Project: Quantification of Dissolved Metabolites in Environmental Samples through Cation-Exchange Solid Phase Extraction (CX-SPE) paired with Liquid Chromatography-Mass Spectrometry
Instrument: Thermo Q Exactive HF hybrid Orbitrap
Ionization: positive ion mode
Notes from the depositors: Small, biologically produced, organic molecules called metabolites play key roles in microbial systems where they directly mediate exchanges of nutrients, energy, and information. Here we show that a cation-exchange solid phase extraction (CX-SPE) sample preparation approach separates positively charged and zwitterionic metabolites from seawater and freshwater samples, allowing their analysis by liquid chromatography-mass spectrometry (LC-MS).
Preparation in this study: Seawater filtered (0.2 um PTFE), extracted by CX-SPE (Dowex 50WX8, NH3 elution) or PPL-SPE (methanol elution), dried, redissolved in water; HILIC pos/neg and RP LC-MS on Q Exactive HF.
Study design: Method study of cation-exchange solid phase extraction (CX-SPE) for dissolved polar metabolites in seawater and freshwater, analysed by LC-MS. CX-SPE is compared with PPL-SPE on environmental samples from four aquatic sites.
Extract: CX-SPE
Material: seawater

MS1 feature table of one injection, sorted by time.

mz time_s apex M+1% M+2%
284.921 861 4.3e4 - -
250.025 861 2.8e4 - -
528.899 861 1.7e4 - -
262.939 862 6.7e4 - -
126.970 862 3.7e4 - -
444.003 862 3.3e4 - -
554.923 862 2.5e4 - -
414.930 862 2.3e4 - -
254.980 862 1.8e4 - -
156.991 863 1.1e5 - -
103.087 863 9.4e4 - -
113.108 863 9.1e4 - -
102.067 863 6.8e4 - -
99.092 863 6.8e4 - -
130.098 863 6.5e4 - -
114.103 863 5.0e4 - -
101.108 863 5.0e4 - -
115.964 863 3.8e4 - -
158.986 863 3.5e4 - -
144.113 863 3.5e4 - -
145.097 863 2.4e4 - -
141.066 863 1.9e4 - -
86.072 863 1.8e4 - -
458.053 865 1.0e5 19 -
309.973 865 5.9e4 - -
682.029 865 4.0e4 - -
590.890 865 3.9e4 - -
324.913 865 2.3e4 - -
542.915 865 1.9e4 - -
374.911 866 5.4e4 - -
321.103 866 5.0e4 - -
248.961 866 3.7e4 - -
269.950 866 2.1e4 - -
366.914 867 1.1e5 12 -
480.035 867 2.8e4 - -
209.154 867 1.7e4 - -
388.896 868 5.6e4 - -
524.904 868 2.1e4 - -
612.873 868 1.7e4 - -
582.918 868 1.6e4 - -
578.002 869 1.9e4 - -
358.942 870 4.5e4 - -
380.924 870 4.2e4 - -
303.986 874 1.7e4 - -
262.960 875 3.4e4 - -
346.054 876 4.0e4 - -
284.942 876 1.7e4 - -
196.941 877 8.0e4 - -
262.913 877 4.2e4 - -
289.049 877 2.4e4 - -
172.922 877 2.3e4 - -
396.916 877 2.0e4 - -
368.036 877 1.9e4 - -
302.905 878 2.6e4 - -
268.926 878 2.5e4 - -
290.908 878 2.2e4 - -
134.967 879 8.6e4 - -
276.898 879 7.9e4 - -
298.880 880 6.2e4 - -
270.885 883 7.0e4 - -
166.916 883 3.6e4 - -
310.878 883 3.1e4 - -
220.887 883 2.5e4 - -
418.829 883 2.2e4 - -
222.879 883 2.1e4 - -
495.958 883 2.0e4 - -
180.109 883 2.0e4 - -
338.872 883 1.9e4 - -
388.875 883 1.8e4 - -
466.004 883 1.8e4 - -
180.894 883 8.0e4 - -
376.008 883 3.4e4 - -
346.844 883 2.5e4 - -
306.852 884 9.7e4 - -
396.847 884 3.0e4 - -
300.844 885 3.5e4 - -
426.801 885 3.1e4 - -
322.826 885 2.2e4 - -
205.947 885 2.0e4 - -
404.819 886 8.4e4 - -
207.109 886 5.2e4 - -
286.866 886 2.0e4 - -
312.041 886 1.9e4 - -
384.221 886 1.7e4 - -
354.027 887 1.4e5 - -
473.976 887 1.1e5 - -
304.899 887 5.5e4 - -
460.815 887 4.5e4 - -
384.832 887 4.1e4 - -
524.769 887 3.7e4 - -
170.118 887 2.0e4 - -
504.782 887 1.6e4 - -
183.965 888 1.2e5 - -
184.949 888 9.1e4 - -
335.102 888 7.2e4 - -
340.865 888 7.0e4 - -
136.022 888 6.3e4 - -
158.913 888 5.5e4 - -
296.046 888 5.5e4 - -
593.925 888 4.5e4 - -
